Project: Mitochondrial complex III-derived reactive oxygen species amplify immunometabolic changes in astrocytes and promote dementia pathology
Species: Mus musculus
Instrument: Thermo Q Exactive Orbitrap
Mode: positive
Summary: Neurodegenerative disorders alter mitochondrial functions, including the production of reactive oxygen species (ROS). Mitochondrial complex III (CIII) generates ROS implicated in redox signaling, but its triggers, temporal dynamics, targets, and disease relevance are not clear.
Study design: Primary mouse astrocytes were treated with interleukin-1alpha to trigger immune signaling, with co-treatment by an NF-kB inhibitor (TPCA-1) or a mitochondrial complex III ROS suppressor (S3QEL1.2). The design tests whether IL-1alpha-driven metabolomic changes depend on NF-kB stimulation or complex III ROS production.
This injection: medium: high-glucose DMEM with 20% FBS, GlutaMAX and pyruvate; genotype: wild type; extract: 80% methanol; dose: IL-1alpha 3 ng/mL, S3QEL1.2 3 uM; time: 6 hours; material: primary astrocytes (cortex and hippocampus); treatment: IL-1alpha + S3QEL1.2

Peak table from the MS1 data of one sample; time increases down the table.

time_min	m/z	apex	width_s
12.81	560.949	3.3e4	16
12.81	276.118	3.1e4	68
12.85	460.823	3.0e5	24
12.85	993.305	1.1e5	27
12.85	654.767	9.0e4	45
12.85	367.134	7.4e4	17
12.85	437.133	5.9e4	15
12.85	145.097	5.7e4	35
12.85	414.896	4.7e4	43
12.85	304.161	3.6e4	11
12.85	656.764	3.5e4	27
12.85	176.139	3.1e4	22
12.88	265.056	7.0e4	20
12.88	498.808	6.9e4	27
12.88	536.820	5.7e4	21
12.88	290.063	4.2e4	16
12.88	276.155	3.9e4	11
12.88	558.802	3.1e4	16
12.90	273.036	3.6e5	16
12.90	416.872	2.2e5	33
12.90	183.974	1.6e5	22
12.90	578.774	1.2e5	44
12.90	313.029	1.2e5	15
12.90	338.901	8.0e4	22
12.90	219.005	5.7e4	11
12.90	557.859	5.5e4	25
12.90	237.015	4.4e4	14
12.90	118.083	4.3e4	19
12.90	308.076	3.9e4	24
12.92	358.875	2.3e5	28
12.92	240.925	1.9e5	24
12.92	118.082	5.2e4	44
12.92	676.751	5.0e4	19
12.92	210.133	4.4e4	67
12.92	476.798	4.1e4	19
12.92	460.866	3.6e4	20
12.94	142.948	4.3e5	24
12.94	210.100	4.4e4	36
12.96	380.112	9.7e4	12
12.96	158.922	6.9e4	21
12.96	323.078	4.2e4	30
12.96	180.032	3.1e4	11
12.98	436.865	1.2e5	22
12.98	291.047	1.1e5	14
12.98	503.891	9.9e4	10
12.98	262.906	9.7e4	19
12.98	330.072	9.2e4	22
12.98	562.815	6.0e4	22
12.98	379.915	5.5e4	20
12.98	482.805	4.6e4	15
12.98	410.122	4.2e4	16
12.98	360.883	3.9e4	12
13.00	449.076	1.5e5	10
13.00	525.873	6.0e4	9
13.00	303.047	4.5e4	31
13.00	229.980	4.4e4	9
13.00	436.878	3.3e4	17
13.00	332.095	3.1e4	9
13.02	207.998	3.9e5	11
13.02	88.039	1.3e5	15
13.02	380.857	6.5e4	17
13.02	423.925	4.1e4	11
13.02	455.089	3.2e4	10
13.04	292.102	1.2e5	15
13.06	198.027	2.9e5	12
13.06	103.086	2.6e5	299
13.06	419.176	1.5e5	14
13.08	296.097	1.4e5	14
13.08	551.968	5.7e4	9
13.08	669.917	4.8e4	7
13.08	943.861	4.0e4	9
13.08	296.001	3.7e4	11
13.08	272.052	3.5e4	15
13.10	693.011	8.5e4	10
13.10	567.969	7.2e4	25
13.10	647.935	4.4e4	12
13.10	251.102	3.7e4	143
13.10	284.011	3.4e4	46
13.12	747.907	1.5e5	32
13.12	709.789	5.6e4	18
13.12	126.066	4.4e4	269
13.14	823.901	1.4e5	22
13.14	921.878	5.1e4	16
13.14	241.154	4.8e4	210
13.14	663.994	3.4e4	6
13.16	605.979	2.1e5	17
13.16	263.027	1.8e5	21
13.16	353.118	1.0e5	13
13.16	545.958	5.9e4	27
13.16	703.956	3.8e4	17
13.16	621.318	3.2e4	9
13.18	589.992	1.8e5	13
13.18	207.078	8.5e4	18
13.18	731.605	7.0e4	28
13.18	808.584	5.8e4	26
13.18	782.568	5.6e4	25
13.18	181.028	5.3e4	18
13.18	137.059	4.5e4	26
13.18	170.092	4.4e4	55
13.18	787.603	4.3e4	26
